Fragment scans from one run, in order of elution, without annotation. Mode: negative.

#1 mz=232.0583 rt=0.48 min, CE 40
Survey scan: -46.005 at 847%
* 115.924 / 366
* 136.952 / 402
* 173.092 / 435
* 224.810 / 999
* 224.833 / 419

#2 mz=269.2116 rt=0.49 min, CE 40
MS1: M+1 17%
* 80.878 / 76
* 146.020 / 80
* 220.842 / 96
* 224.815 / 147
* 232.222 / 88
* 269.212 / 999

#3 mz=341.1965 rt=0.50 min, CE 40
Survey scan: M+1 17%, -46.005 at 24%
* 63.984 / 412
* 109.905 / 409
* 185.221 / 436
* 193.051 / 528
* 224.803 / 611
* 224.825 / 431
* 267.122 / 664
* 341.197 / 999

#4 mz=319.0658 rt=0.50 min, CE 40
* 51.867 / 155
* 65.574 / 147
* 99.007 / 353
* 100.433 / 144
* 124.141 / 156
* 169.499 / 153
* 219.918 / 999

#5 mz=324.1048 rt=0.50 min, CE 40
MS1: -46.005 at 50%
* 61.947 / 928
* 152.062 / 846
* 169.891 / 965
* 312.809 / 999

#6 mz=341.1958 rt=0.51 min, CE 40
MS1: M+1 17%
* 113.881 / 377
* 157.020 / 414
* 221.954 / 676
* 221.979 / 942
* 266.215 / 353
* 267.125 / 999
* 309.294 / 368
* 324.678 / 413
* 341.194 / 836

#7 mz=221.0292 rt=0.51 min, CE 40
* 54.995 / 447
* 148.053 / 446
* 159.835 / 473
* 160.109 / 487
* 205.122 / 915
* 206.126 / 999

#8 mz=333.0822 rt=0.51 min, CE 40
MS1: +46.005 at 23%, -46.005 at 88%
* 52.870 / 271
* 64.624 / 282
* 91.082 / 299
* 221.079 / 999

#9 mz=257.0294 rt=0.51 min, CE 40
* 171.885 / 498
* 174.704 / 630
* 180.505 / 560
* 224.822 / 999

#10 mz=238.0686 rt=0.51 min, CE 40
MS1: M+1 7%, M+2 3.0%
* 61.085 / 105
* 113.023 / 999
* 223.028 / 159
* 230.813 / 100

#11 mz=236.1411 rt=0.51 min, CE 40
* 55.954 / 66
* 151.076 / 219
* 219.239 / 75
* 221.118 / 143
* 223.175 / 159
* 236.141 / 999

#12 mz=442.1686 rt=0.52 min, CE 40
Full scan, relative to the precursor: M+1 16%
* 59.940 / 262
* 112.842 / 265
* 221.187 / 999
* 221.214 / 560
* 291.029 / 281
* 354.313 / 260

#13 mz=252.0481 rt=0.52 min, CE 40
* 54.150 / 260
* 60.602 / 280
* 113.023 / 999
* 152.510 / 267
* 218.606 / 252
* 223.945 / 300
* 223.964 / 628

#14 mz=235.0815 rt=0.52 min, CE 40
* 58.091 / 246
* 61.909 / 254
* 65.006 / 229
* 207.138 / 537
* 220.772 / 999

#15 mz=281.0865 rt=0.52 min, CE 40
* 84.963 / 470
* 224.802 / 999
* 224.824 / 814

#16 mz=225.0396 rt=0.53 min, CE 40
* 196.254 / 311
* 208.977 / 394
* 221.839 / 999
* 221.865 / 577

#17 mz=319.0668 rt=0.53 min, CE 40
* 57.117 / 189
* 73.265 / 226
* 89.028 / 190
* 99.008 / 754
* 107.173 / 197
* 109.190 / 187
* 166.407 / 200
* 179.411 / 209
* 220.429 / 999
* 254.693 / 226

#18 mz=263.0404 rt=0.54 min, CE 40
* 211.683 / 229
* 219.982 / 999
* 220.007 / 408

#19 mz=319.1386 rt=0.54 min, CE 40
* 62.635 / 283
* 73.681 / 322
* 96.202 / 303
* 99.007 / 999
* 100.415 / 282
* 195.633 / 319
* 208.385 / 330
* 224.809 / 579
* 227.024 / 345
* 280.506 / 353

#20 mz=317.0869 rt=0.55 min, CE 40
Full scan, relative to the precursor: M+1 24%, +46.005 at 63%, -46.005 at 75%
* 56.177 / 433
* 64.225 / 395
* 104.411 / 411
* 193.583 / 501
* 224.810 / 999
* 224.839 / 483
* 298.313 / 502

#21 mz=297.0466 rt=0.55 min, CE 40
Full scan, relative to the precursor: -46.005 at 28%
* 53.986 / 240
* 68.824 / 245
* 136.256 / 255
* 201.935 / 234
* 221.178 / 999
* 242.656 / 239
* 251.464 / 227

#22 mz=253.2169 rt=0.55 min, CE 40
* 59.025 / 403
* 59.806 / 500
* 78.239 / 389
* 79.922 / 412
* 80.546 / 462
* 80.572 / 413
* 125.315 / 360
* 150.581 / 404
* 151.660 / 486
* 188.315 / 438
* 207.516 / 433
* 224.811 / 999

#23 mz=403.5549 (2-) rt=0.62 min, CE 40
* 78.958 / 999
* 96.968 / 58
* 99.925 / 36
* 100.952 / 52
* 101.951 / 35
* 102.948 / 171
* 134.046 / 316
* 144.942 / 42
* 145.940 / 44
* 146.938 / 166
* 158.925 / 70
* 189.931 / 33
* 190.928 / 86
* 211.001 / 62
* 218.303 / 156
* 218.328 / 58
* 267.234 / 54
* 272.958 / 47
* 336.030 / 57
* 339.081 / 41
* 382.549 / 96
* 403.557 / 133
* 728.160 / 63

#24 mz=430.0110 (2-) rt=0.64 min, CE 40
* 78.958 / 999
* 83.103 / 33
* 99.924 / 46
* 217.918 / 320
* 229.273 / 30
* 438.637 / 34
* 478.248 / 30
* 736.542 / 30
* 781.073 / 66
* 783.711 / 32

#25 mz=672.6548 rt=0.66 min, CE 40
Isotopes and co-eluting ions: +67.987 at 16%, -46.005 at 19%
* 51.937 / 216
* 102.948 / 255
* 173.001 / 210
* 192.182 / 215
* 221.106 / 999

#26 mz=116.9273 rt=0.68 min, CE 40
* 73.028 / 12
* 99.925 / 174
* 100.925 / 12
* 116.928 / 999

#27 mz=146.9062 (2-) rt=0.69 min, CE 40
* 58.958 / 199
* 87.924 / 599
* 102.948 / 999
* 103.919 / 52
* 105.935 / 44

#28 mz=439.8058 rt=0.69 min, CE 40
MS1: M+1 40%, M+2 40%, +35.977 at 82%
* 87.924 / 143
* 99.925 / 272
* 112.131 / 123
* 116.997 / 108
* 118.147 / 128
* 219.271 / 999

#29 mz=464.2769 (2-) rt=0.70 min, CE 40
* 78.958 / 210
* 94.873 / 159
* 99.924 / 215
* 103.280 / 158
* 110.426 / 168
* 136.517 / 200
* 204.573 / 201
* 221.563 / 893
* 267.233 / 999
* 279.771 / 234
* 283.801 / 382
* 464.279 / 614
* 666.051 / 213
* 879.217 / 220

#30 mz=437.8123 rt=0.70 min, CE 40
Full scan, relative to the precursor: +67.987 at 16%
* 78.958 / 172
* 99.924 / 416
* 115.918 / 199
* 117.927 / 149
* 196.970 / 160
* 216.181 / 185
* 219.164 / 999
* 219.190 / 438
* 269.214 / 401

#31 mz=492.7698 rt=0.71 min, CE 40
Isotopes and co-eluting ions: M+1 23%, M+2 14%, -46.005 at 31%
* 69.935 / 122
* 84.105 / 120
* 99.925 / 184
* 146.882 / 130
* 190.873 / 145
* 199.849 / 146
* 219.273 / 999
* 267.228 / 140
* 326.092 / 147
* 336.803 / 306
* 352.798 / 199

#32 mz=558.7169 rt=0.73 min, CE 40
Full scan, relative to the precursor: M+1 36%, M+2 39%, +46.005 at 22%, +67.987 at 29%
* 110.133 / 92
* 133.120 / 98
* 194.045 / 91
* 218.217 / 999
* 335.882 / 103
* 356.902 / 96
* 408.787 / 103

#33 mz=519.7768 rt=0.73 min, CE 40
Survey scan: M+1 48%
* 99.925 / 932
* 177.221 / 508
* 305.140 / 508
* 305.860 / 999
* 429.220 / 479
* 446.812 / 550

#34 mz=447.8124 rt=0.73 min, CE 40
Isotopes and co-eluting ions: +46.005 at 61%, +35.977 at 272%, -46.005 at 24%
* 99.925 / 999
* 118.136 / 319
* 199.850 / 551
* 230.035 / 341
* 358.016 / 330
* 401.806 / 553

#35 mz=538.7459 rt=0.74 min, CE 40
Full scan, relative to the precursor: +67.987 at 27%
* 68.021 / 312
* 78.958 / 321
* 120.089 / 307
* 134.046 / 727
* 217.868 / 260
* 217.981 / 559
* 218.020 / 999
* 218.062 / 347
* 284.917 / 320
* 293.960 / 291
* 325.982 / 285
* 427.289 / 285
* 482.760 / 427
* 534.830 / 283

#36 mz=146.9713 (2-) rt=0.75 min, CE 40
* 58.958 / 181
* 87.924 / 572
* 90.932 / 42
* 102.948 / 999
* 103.919 / 44
* 105.934 / 45
* 123.945 / 43

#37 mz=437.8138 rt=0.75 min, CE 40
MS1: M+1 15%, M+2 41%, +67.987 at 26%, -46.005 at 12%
* 78.958 / 195
* 99.925 / 378
* 103.919 / 242
* 106.919 / 156
* 115.920 / 175
* 209.989 / 195
* 219.064 / 999
* 219.089 / 310
* 269.212 / 253
* 275.310 / 163

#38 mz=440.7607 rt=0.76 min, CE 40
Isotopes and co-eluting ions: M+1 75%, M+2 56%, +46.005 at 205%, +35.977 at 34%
* 99.924 / 999
* 122.092 / 625
* 138.906 / 628
* 180.092 / 637
* 182.156 / 575
* 198.988 / 671
* 268.909 / 684
* 431.423 / 760

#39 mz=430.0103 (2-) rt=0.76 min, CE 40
* 63.379 / 31
* 78.958 / 999
* 99.925 / 58
* 175.928 / 32
* 206.796 / 30
* 218.825 / 309
* 221.947 / 34
* 223.211 / 36
* 224.858 / 36
* 230.857 / 55
* 347.895 / 39
* 362.786 / 47
* 781.074 / 59

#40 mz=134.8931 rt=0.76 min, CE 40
* 134.838 / 11
* 134.864 / 999

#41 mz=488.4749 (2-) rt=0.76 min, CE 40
* 69.170 / 90
* 78.958 / 136
* 102.947 / 395
* 116.448 / 90
* 134.046 / 234
* 136.909 / 126
* 146.937 / 282
* 190.927 / 205
* 217.969 / 233
* 217.995 / 999
* 224.859 / 133
* 238.048 / 99
* 303.446 / 149
* 397.780 / 101
* 435.466 / 132
* 517.747 / 140

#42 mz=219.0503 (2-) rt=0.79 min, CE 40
* 67.229 / 96
* 75.259 / 109
* 87.924 / 275
* 98.707 / 134
* 99.925 / 999
* 103.919 / 554
* 114.191 / 104
* 126.226 / 111
* 127.868 / 137
* 129.866 / 160
* 130.887 / 488
* 130.942 / 389
* 146.937 / 221
* 160.892 / 142
* 161.856 / 225
* 162.892 / 104
* 174.864 / 561
* 174.878 / 492
* 189.850 / 963
* 338.028 / 101
* 343.101 / 98
* 418.091 / 124

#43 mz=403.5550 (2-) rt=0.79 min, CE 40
* 62.874 / 108
* 78.958 / 999
* 99.925 / 480
* 102.948 / 321
* 130.930 / 112
* 134.046 / 325
* 144.942 / 143
* 145.941 / 107
* 146.938 / 292
* 150.103 / 132
* 189.013 / 99
* 190.927 / 250
* 199.850 / 256
* 201.279 / 102
* 215.845 / 184
* 218.306 / 345
* 218.332 / 850
* 267.234 / 284
* 303.449 / 133
* 354.685 / 125
* 403.555 / 169
* 517.915 / 113

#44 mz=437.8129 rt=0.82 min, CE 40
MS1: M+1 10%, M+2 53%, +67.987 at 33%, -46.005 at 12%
* 64.065 / 153
* 99.925 / 353
* 162.860 / 152
* 187.152 / 149
* 205.860 / 147
* 218.206 / 583
* 218.233 / 999
* 286.305 / 143
* 307.860 / 177

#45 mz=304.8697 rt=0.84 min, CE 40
* 74.953 / 446
* 85.929 / 282
* 87.924 / 326
* 99.924 / 301
* 101.924 / 437
* 102.947 / 418
* 102.987 / 130
* 103.919 / 612
* 114.987 / 224
* 118.943 / 795
* 130.942 / 262
* 130.983 / 628
* 146.938 / 231
* 158.977 / 999
* 162.933 / 779
* 173.854 / 178
* 174.955 / 217
* 191.864 / 242
* 192.958 / 125
* 193.879 / 145
* 215.864 / 151
* 246.811 / 320
* 247.809 / 186
* 260.817 / 215
* 260.880 / 379

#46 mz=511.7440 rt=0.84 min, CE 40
* 78.065 / 681
* 146.938 / 699
* 165.200 / 639
* 270.974 / 757
* 297.828 / 999
* 307.856 / 773
* 383.139 / 817

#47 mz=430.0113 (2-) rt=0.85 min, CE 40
* 67.974 / 34
* 71.690 / 38
* 78.958 / 999
* 80.583 / 34
* 99.924 / 42
* 193.861 / 35
* 218.633 / 275
* 230.854 / 41
* 362.779 / 44
* 392.997 / 41
* 432.029 / 34
* 565.000 / 39
* 585.081 / 46
* 750.689 / 44

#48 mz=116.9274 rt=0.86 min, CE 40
* 99.925 / 176
* 100.925 / 15
* 116.928 / 999

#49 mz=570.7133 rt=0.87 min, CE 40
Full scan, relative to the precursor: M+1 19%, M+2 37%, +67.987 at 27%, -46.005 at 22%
* 55.004 / 76
* 75.071 / 81
* 95.979 / 88
* 99.924 / 112
* 186.176 / 84
* 218.125 / 999
* 233.259 / 78

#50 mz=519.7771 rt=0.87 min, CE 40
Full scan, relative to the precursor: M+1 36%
* 99.925 / 536
* 103.919 / 381
* 134.048 / 316
* 218.080 / 353
* 218.125 / 999
* 218.239 / 258
* 224.837 / 589
* 225.745 / 334
* 305.861 / 371

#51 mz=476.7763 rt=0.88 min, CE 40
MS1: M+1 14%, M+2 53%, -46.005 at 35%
* 50.922 / 146
* 116.019 / 145
* 136.908 / 202
* 174.877 / 201
* 219.090 / 310
* 219.117 / 999
* 264.822 / 215
* 308.156 / 156
* 308.809 / 200
* 364.801 / 398
* 408.793 / 179

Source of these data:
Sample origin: Edwardsiella tarda
Mass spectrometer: Agilent 6470A
Material: Bacterial cells
Strain: ATCC 15947
Treatment: exogenous L-arginine
Time: 5 h
Medium: M9 minimal medium
Sample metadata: sample source: Wild-type
Study: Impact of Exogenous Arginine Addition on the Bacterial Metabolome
